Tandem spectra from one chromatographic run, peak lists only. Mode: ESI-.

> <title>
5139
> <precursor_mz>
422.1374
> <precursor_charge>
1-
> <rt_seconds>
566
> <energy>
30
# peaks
422.1358,31 / 378.1475,53 / 345.1634,67 / 344.1601,583 / 255.1126,180 / 229.1332,111
226.1183,406 / 186.0869,34 / 182.1279,40 / 114.0178,1000 / 91.0535,37 / 88.0385,196
71.0118,42
//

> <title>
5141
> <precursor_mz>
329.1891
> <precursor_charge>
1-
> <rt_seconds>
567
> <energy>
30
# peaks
329.1889,1000 / 326.6920,29 / 229.1331,55 / 174.9272,25 / 68.8861,171
//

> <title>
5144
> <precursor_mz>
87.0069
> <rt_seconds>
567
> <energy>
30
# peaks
87.0069,1000 / 72.9909,21 / 70.0132,43 / 60.0070,23 / 59.0121,39
//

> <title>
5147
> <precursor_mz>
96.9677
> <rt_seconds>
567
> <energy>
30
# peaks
96.9678,164 / 78.9572,1000
//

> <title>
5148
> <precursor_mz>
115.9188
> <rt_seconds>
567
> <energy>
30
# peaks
115.9188,1000 / 99.9239,761 / 99.0069,100 / 98.0228,50 / 90.0080,61 / 89.0127,70
88.0385,35 / 74.0229,104 / 73.0277,965 / 72.0436,45 / 65.0126,35 / 59.0119,38
//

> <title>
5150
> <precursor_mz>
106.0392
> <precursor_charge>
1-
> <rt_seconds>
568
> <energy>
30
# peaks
106.0392,1000 / 65.9966,38 / 65.0128,276 / 64.0176,127 / 64.0048,20
//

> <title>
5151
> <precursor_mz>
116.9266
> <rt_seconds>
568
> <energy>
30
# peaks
116.9267,1000 / 100.9239,18 / 99.9239,147 / 99.0068,17 / 90.0077,12 / 74.0229,14
73.0277,186 / 72.0071,11 / 69.0886,8 / 59.0122,6
//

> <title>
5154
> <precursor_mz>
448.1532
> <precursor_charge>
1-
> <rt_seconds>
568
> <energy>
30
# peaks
371.1790,95 / 370.1757,553 / 289.1190,44 / 256.1161,115 / 255.1127,1000 / 252.1342,221
234.1240,32 / 229.1326,40 / 208.1442,47 / 171.0757,58 / 114.0542,775
//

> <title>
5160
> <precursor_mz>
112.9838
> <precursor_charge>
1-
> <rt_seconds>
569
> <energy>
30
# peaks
112.9834,51 / 85.0277,100 / 72.0072,57 / 71.0234,127 / 69.0328,106 / 68.9940,1000
//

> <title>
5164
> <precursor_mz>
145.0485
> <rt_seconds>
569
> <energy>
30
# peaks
145.0491,661 / 119.0423,52 / 119.0230,158 / 118.0392,792 / 115.9185,85 / 102.0541,216
102.0329,287 / 101.0589,891 / 99.0797,83 / 99.0429,41 / 94.9648,41 / 87.8716,40
84.0516,38 / 83.0484,1000 / 81.0329,48 / 77.0126,75 / 69.8820,77 / 59.0119,68
//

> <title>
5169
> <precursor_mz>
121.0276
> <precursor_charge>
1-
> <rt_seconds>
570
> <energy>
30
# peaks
121.0277,1000 / 108.0197,14 / 95.0232,15 / 94.0280,178 / 93.0327,12 / 82.0155,11
79.0285,18 / 67.0284,17 / 66.0330,12 / 65.9966,11 / 61.9864,10
//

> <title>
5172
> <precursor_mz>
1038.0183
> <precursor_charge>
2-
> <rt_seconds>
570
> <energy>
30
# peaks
1429.7532,68 / 1038.0205,1000 / 1030.5110,87 / 1030.0128,274 / 1029.5133,419 / 1029.0150,391
1016.5045,65 / 1016.0047,61 / 1007.5001,67 / 981.0063,83 / 980.5068,69 / 834.3655,63
790.3765,78 / 772.8804,91 / 772.3824,219 / 771.8813,196 / 749.8860,62 / 719.3450,135
718.3539,131 / 714.8688,74 / 714.3726,117 / 713.8749,64 / 649.3645,95 / 439.2294,128
372.2314,103 / 371.2284,567 / 242.1857,71 / 225.1593,137
//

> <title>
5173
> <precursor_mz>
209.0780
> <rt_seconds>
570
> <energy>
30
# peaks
209.0780,1000 / 195.0621,7 / 183.0986,20 / 183.0656,13 / 181.0832,74 / 159.8585,6
141.0901,66 / 124.0388,7 / 119.9218,14 / 103.9183,8 / 89.9236,6 / 61.9864,13
//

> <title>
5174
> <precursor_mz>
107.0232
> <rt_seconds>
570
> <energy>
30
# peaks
107.0235,224 / 90.0077,45 / 79.0282,36 / 66.0159,37 / 65.9967,281 / 65.0127,1000
64.0050,95
//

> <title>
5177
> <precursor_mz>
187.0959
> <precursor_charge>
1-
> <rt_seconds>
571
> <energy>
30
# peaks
187.0959,715 / 169.0851,34 / 126.0986,58 / 125.0953,1000 / 97.0640,54
//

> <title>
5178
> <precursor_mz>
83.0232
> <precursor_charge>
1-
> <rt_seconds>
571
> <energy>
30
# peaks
83.0232,1000 / 67.9997,9
//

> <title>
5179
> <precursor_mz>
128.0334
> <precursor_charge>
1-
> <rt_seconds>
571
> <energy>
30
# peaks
128.0334,1000 / 122.1433,6 / 101.0225,32 / 85.0276,81 / 82.0279,12
//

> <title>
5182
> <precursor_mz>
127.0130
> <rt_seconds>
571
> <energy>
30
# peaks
127.0129,1000 / 100.0377,84 / 86.0229,101 / 85.0388,465 / 84.0436,352 / 82.0281,479
58.0280,92
//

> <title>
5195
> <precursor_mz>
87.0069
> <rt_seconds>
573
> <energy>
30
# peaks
87.0069,1000 / 70.0125,40 / 60.3971,25 / 59.0120,48
//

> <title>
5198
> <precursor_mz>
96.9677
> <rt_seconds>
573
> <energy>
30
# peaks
96.9678,192 / 78.9572,1000
//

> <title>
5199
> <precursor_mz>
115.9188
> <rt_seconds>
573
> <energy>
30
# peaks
115.9189,1000 / 99.9239,721 / 99.0069,70 / 98.0229,40 / 90.0078,48 / 89.0125,95
88.0388,26 / 74.0229,106 / 73.0277,832 / 72.0434,44 / 65.0126,45 / 59.0119,41
//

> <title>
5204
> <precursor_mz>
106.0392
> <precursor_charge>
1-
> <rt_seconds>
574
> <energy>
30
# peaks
106.0392,1000 / 65.9967,40 / 65.0127,246 / 64.0175,106 / 64.0049,26
//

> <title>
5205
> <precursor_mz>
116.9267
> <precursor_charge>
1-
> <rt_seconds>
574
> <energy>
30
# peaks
116.9267,1000 / 100.9240,15 / 99.9239,143 / 99.0068,17 / 90.0081,15 / 74.0229,15
73.0277,174 / 72.0071,7
//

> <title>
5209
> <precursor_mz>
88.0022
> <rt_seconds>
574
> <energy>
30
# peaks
88.0021,191 / 76.1104,124 / 71.0122,1000 / 59.0122,799
//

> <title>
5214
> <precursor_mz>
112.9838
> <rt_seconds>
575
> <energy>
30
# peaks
112.9837,37 / 85.0274,93 / 72.0071,102 / 71.0233,124 / 69.0327,80 / 68.9940,1000
//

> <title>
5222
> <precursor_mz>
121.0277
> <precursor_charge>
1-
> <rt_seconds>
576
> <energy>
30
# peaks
121.0276,1000 / 108.0196,10 / 94.0280,154 / 93.0326,9 / 79.0282,13 / 67.0282,10
66.0331,10 / 65.9966,8 / 61.9867,8
//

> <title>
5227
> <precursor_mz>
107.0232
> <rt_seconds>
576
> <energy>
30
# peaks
107.0237,192 / 90.0079,37 / 79.0283,37 / 65.9967,300 / 65.0127,1000 / 64.0049,92
//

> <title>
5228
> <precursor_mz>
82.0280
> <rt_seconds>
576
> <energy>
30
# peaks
82.0280,1000 / 67.9998,98 / 66.9573,45 / 65.9967,51 / 55.9998,82
//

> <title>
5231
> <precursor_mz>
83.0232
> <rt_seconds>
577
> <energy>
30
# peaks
83.0232,1000 / 67.9996,5 / 66.9573,10
//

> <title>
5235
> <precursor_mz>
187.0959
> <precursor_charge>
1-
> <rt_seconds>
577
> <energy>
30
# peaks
187.0959,821 / 169.0855,48 / 160.0502,48 / 159.8770,168 / 141.8663,239 / 126.0986,55
125.0953,1000 / 116.9266,36 / 115.9188,43 / 99.9239,95 / 97.0638,37 / 61.9867,61
59.0121,49
//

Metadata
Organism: Homo sapiens
Preparation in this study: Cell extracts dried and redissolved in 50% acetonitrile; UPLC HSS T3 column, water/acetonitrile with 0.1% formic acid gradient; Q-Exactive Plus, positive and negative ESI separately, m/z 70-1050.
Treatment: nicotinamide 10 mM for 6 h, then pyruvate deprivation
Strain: RKO
Material: colorectal cancer cells
Method: negative mode, HSS T3 reversed phase
Time: 72 h pyruvate deprivation
Genotype: wild type (negative control shRNA)
Dataset: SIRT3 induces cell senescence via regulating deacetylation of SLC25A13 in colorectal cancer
